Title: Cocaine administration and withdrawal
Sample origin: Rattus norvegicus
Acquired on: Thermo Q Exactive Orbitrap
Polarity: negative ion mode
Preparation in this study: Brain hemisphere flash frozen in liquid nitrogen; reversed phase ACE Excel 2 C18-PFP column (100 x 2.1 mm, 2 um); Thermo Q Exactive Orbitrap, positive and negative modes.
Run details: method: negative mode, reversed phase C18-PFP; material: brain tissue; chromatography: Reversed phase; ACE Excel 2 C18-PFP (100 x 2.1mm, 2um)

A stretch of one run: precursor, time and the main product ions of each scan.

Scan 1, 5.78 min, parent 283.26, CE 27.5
Mass         I
83.03        11
135.07       11
155.01       5
159.00       7
161.03       5
163.19       7
173.33       8
174.09       43
185.12       4
187.10       19
189.11       8
199.05       25
214.22       5
255.34       6
263.26       10
265.13       100
266.27       10
283.36       5

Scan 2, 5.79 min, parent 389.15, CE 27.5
Mass         I
297.17       100
315.16       81

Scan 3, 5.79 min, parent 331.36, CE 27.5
Mass         I
313.30       100
314.29       18

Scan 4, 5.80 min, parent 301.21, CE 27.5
Mass         I
203.18       6
257.18       100

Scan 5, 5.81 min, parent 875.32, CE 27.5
Mass         I
726.65       100
727.61       48
741.63       34
742.73       18
743.76       8
752.60       13
753.54       6

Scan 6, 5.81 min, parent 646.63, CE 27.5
Mass         I
237.21       8
263.21       20
347.32       11
364.47       35
365.39       55
366.42       11
390.39       100
391.49       27
406.44       21
407.46       5
598.62       15
614.59       32
615.74       18
616.66       81
617.60       31
627.57       42
628.63       28
629.63       11

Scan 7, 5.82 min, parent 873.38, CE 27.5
Mass         I
726.57       100
741.64       79
752.57       12
811.64       6

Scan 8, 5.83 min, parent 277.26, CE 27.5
Mass         I
179.06       6
233.20       100
259.27       30

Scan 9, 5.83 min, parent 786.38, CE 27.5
Mass         I
281.26       7
417.27       17
699.42       100

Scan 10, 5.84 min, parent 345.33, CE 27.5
Mass         I
313.29       100
314.26       13

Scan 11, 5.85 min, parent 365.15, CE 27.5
Mass         I
273.20       100
291.23       42

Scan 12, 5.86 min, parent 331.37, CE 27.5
Mass         I
313.23       100
314.26       22
331.22       5

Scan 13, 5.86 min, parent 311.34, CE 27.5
Mass         I
182.89       60
184.14       16
196.99       8
197.99       5
225.90       4
253.11       4
264.99       5
266.27       6
267.24       12
293.28       100
294.31       23
295.33       9
311.24       38

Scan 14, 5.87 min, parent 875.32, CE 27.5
Mass         I
712.48       8
726.66       100
727.69       48
741.73       54
742.67       29
743.65       13
752.70       13
753.63       7
811.62       4

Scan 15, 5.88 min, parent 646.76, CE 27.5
Mass         I
237.19       5
263.30       19
347.35       12
364.36       27
365.35       49
366.43       12
390.40       100
391.46       24
406.42       20
598.65       14
599.76       6
614.67       27
615.67       13
616.68       73
617.70       30
627.56       33
628.63       25
629.69       8

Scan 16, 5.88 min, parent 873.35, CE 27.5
Mass         I
712.52       4
726.65       82
741.67       100
752.58       12
811.70       7

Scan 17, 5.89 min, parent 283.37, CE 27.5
Mass         I
185.07       5
199.20       6
227.23       4
238.13       3
239.13       8
250.99       4
264.36       9
265.32       73
266.40       13
283.33       100

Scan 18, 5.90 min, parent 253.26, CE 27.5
Mass         I
83.05        1
95.04        1
97.04        1
209.13       4
221.17       2
235.23       21
236.16       2
253.16       100

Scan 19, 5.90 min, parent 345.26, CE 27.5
Mass         I
313.29       100
314.33       14

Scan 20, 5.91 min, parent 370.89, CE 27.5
Mass         I
227.21       4
253.33       23
312.26       6
313.22       35
323.50       9
326.30       15
327.27       7
338.20       7
339.18       7
340.94       6
343.40       9
350.44       5
351.15       8
353.26       100
354.45       20
355.34       13
371.08       12

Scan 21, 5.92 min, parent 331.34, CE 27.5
Mass         I
313.23       100
314.26       18

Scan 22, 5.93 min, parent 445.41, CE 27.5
Mass         I
191.06       10
295.25       5
313.23       100
314.25       22
415.37       31
416.35       11
427.36       13
428.45       4

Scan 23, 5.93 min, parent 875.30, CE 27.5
Mass         I
726.64       100
727.65       48
741.68       57
742.64       34
743.71       16
752.74       12
753.68       5

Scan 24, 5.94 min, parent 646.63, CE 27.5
Mass         I
237.36       7
263.23       19
347.37       10
364.38       38
365.44       50
366.43       11
390.42       100
391.41       24
406.38       17
598.68       14
599.71       6
614.72       31
615.84       16
616.67       79
617.70       33
627.57       44
628.68       29
629.71       8

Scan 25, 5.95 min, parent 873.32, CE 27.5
Mass         I
726.64       100
741.71       96
752.60       11
811.77       5

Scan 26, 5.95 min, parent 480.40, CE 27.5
Mass         I
408.45       12
409.38       100
424.27       76
425.37       10
437.33       4

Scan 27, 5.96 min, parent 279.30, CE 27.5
Mass         I
259.20       8
261.25       100
262.33       12
279.29       5

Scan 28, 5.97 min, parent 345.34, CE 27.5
Mass         I
313.37       100
314.33       21
331.34       5

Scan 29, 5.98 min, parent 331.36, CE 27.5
Mass         I
313.28       100
314.30       25
331.27       5

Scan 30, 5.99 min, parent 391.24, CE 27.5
Mass         I
299.19       100
317.14       42
